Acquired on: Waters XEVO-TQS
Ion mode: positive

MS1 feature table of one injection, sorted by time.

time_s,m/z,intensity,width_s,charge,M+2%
1374,178.202,6.6e6,47,-,-
1374,458.801,5.9e6,108,-,-
1374,174.106,5.6e6,16,-,-
1374,122.902,5.4e6,76,-,-
1374,137.175,5.3e6,38,-,-
1374,399.660,5.1e6,63,-,-
1374,179.162,5.0e6,130,-,-
1374,157.785,5.0e6,25,-,-
1374,138.903,4.9e6,32,-,-
1374,139.159,4.7e6,54,-,-
1378,399.980,6.5e6,66,-,-
1378,178.842,5.6e6,47,-,-
1378,123.222,5.3e6,95,-,-
1378,238.687,5.3e6,22,-,-
1378,195.164,5.1e6,44,-,-
1378,280.418,5.0e6,28,-,-
1381,110.229,6.0e6,63,-,-
1381,178.010,5.4e6,123,-,-
1381,190.171,5.4e6,89,-,-
1384,458.737,5.6e6,146,-,-
1384,334.247,5.1e6,19,-,-
1384,154.840,4.3e6,19,-,-
1387,146.776,5.4e6,275,-,-
1387,146.712,5.3e6,35,-,-
1387,109.205,4.6e6,22,-,-
1387,264.609,4.4e6,25,-,-
1390,195.228,6.6e6,111,-,-
1390,109.013,5.7e6,136,-,-
1390,173.658,5.4e6,38,-,-
1390,178.714,5.3e6,25,-,-
1390,138.967,5.2e6,22,-,-
1390,178.906,5.2e6,28,-,-
1390,207.069,5.0e6,63,-,-
1390,149.272,5.0e6,19,-,-
1390,178.138,4.8e6,28,-,-
1393,279.394,5.8e6,301,-,-
1393,157.913,5.8e6,41,-,-
1393,282.275,5.6e6,180,-,-
1393,399.340,5.2e6,47,-,-
1393,87.827,4.4e6,38,-,-
1397,147.096,5.2e6,16,-,-
1397,139.095,5.0e6,38,-,-
1397,88.083,4.3e6,28,-,-
1400,194.780,6.0e6,95,-,-
1400,146.648,4.8e6,38,-,-
1403,163.161,6.4e6,57,-,-
1403,108.949,6.0e6,117,-,-
1403,238.751,5.6e6,237,-,-
1403,189.659,5.3e6,35,-,-
1403,178.074,5.1e6,22,-,-
1406,194.844,6.9e6,19,-,-
1406,323.174,6.2e6,19,-,-
1406,305.444,6.0e6,41,-,-
1406,399.404,5.7e6,47,-,-
1406,162.713,5.4e6,16,-,-
1406,166.809,5.2e6,92,-,-
1406,146.904,5.2e6,117,-,-
1406,199.324,5.2e6,291,-,-
1406,208.093,4.5e6,22,-,-
1409,195.100,7.0e6,171,-,-
1409,189.723,6.8e6,136,-,-
1409,126.166,5.9e6,54,-,-
1409,163.097,5.5e6,98,-,-
1409,399.788,5.4e6,44,-,-
1409,155.160,4.8e6,35,-,-
1412,109.717,6.0e6,44,-,-
1412,150.744,5.5e6,19,-,-
1412,122.902,5.2e6,47,-,-
1412,148.568,4.9e6,111,-,-
1416,284.771,5.5e6,44,-,-
1416,173.722,5.4e6,79,-,-
1416,97.812,5.4e6,25,-,-
1416,279.458,5.1e6,70,-,-
1416,190.107,5.1e6,120,-,-
1416,284.963,4.4e6,57,-,-
1419,144.536,6.6e6,307,-,-
1419,458.737,5.9e6,38,-,-
1419,157.721,5.7e6,32,-,-
1419,150.808,5.6e6,89,-,-
1419,242.655,5.3e6,54,-,-
1419,192.155,5.2e6,22,-,-
1419,167.193,5.2e6,25,-,-
1419,207.005,5.0e6,28,-,-
1422,151.832,5.6e6,22,-,-
1422,264.865,5.5e6,82,-,-
1422,338.023,5.5e6,28,-,-
1422,284.707,5.0e6,66,-,-
1422,239.071,5.0e6,120,-,-
1422,126.102,4.8e6,32,-,-
1422,139.223,4.8e6,44,-,-
1425,177.882,5.4e6,41,-,-
1425,264.737,5.0e6,25,-,-
1428,458.673,6.3e6,155,-,-
1428,456.817,6.2e6,180,-,-
1428,279.522,5.7e6,294,-,-
1428,155.224,5.4e6,16,-,-
1428,173.658,5.4e6,25,-,-
1428,353.768,5.4e6,76,-,-
1428,399.276,5.0e6,95,-,-
1428,126.038,4.9e6,57,-,-
